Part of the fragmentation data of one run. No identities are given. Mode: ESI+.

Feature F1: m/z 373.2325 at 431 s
75.8974 : 4
85.8946 : 3
89.0608 : 5
90.9771 : 75
327.2270 : 100
328.2359 : 16

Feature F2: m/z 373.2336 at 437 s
90.9772 : 79
95.0864 : 4
132.9459 : 3
198.8887 : 3
225.0484 : 4
234.2121 : 4
327.2269 : 100
328.2306 : 28
358.4413 : 3
373.2365 : 26

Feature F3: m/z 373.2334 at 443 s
85.0771 : 4
89.0606 : 3
90.9771 : 69
103.0767 : 3
327.2272 : 100
328.2304 : 27
373.2372 : 26

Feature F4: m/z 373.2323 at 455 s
89.0608 : 4
90.9771 : 68
133.0878 : 3
242.8243 : 3
327.2270 : 100
328.2293 : 25
373.2366 : 26

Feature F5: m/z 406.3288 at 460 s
89.0609 : 15
133.0874 : 6
203.0676 : 5
283.7234 : 4
349.2857 : 4
360.3231 : 75
361.3335 : 24
362.8370 : 5
406.3278 : 100

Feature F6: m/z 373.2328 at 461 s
89.0611 : 3
90.9772 : 73
105.0345 : 3
133.0872 : 3
327.2272 : 100
328.2322 : 28
373.2377 : 26

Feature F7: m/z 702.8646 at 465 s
90.9771 : 38
158.9640 : 49
226.9513 : 100
227.9546 : 4
294.9386 : 7
362.9260 : 21
430.9136 : 6

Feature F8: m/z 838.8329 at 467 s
77.0065 : 4
80.9492 : 17
87.0454 : 18
89.0602 : 77
90.9770 : 49
95.0163 : 60
133.0860 : 42
145.0697 : 16
147.0473 : 63
151.0265 : 5
158.9639 : 51
166.0910 : 5
167.0571 : 5
177.1144 : 19
191.0747 : 6
195.0526 : 6
216.9254 : 15
225.0441 : 7
226.9515 : 100
227.9571 : 4
294.9413 : 7
296.8692 : 8
299.0630 : 11
362.9328 : 28
430.9180 : 6
454.0667 : 5
772.2405 : 5
811.4060 : 6
823.2947 : 5
826.4179 : 5
827.1986 : 8

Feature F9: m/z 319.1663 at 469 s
80.9490 : 1
149.0724 : 2
184.8890 : 16
199.8934 : 2
216.8525 : 4
234.8598 : 10
237.1164 : 2
244.8630 : 4
246.8608 : 1
252.8763 : 1
254.8486 : 4
256.8438 : 12
272.8600 : 8
273.8611 : 1
274.8547 : 40
278.1436 : 2
319.1663 : 100

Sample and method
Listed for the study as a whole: Homo sapiens, environmental samples
Acquired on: Orbitrap (Q-Exactive)
Study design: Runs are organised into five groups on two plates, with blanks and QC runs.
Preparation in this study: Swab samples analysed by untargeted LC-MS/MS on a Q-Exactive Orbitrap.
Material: swab
Repository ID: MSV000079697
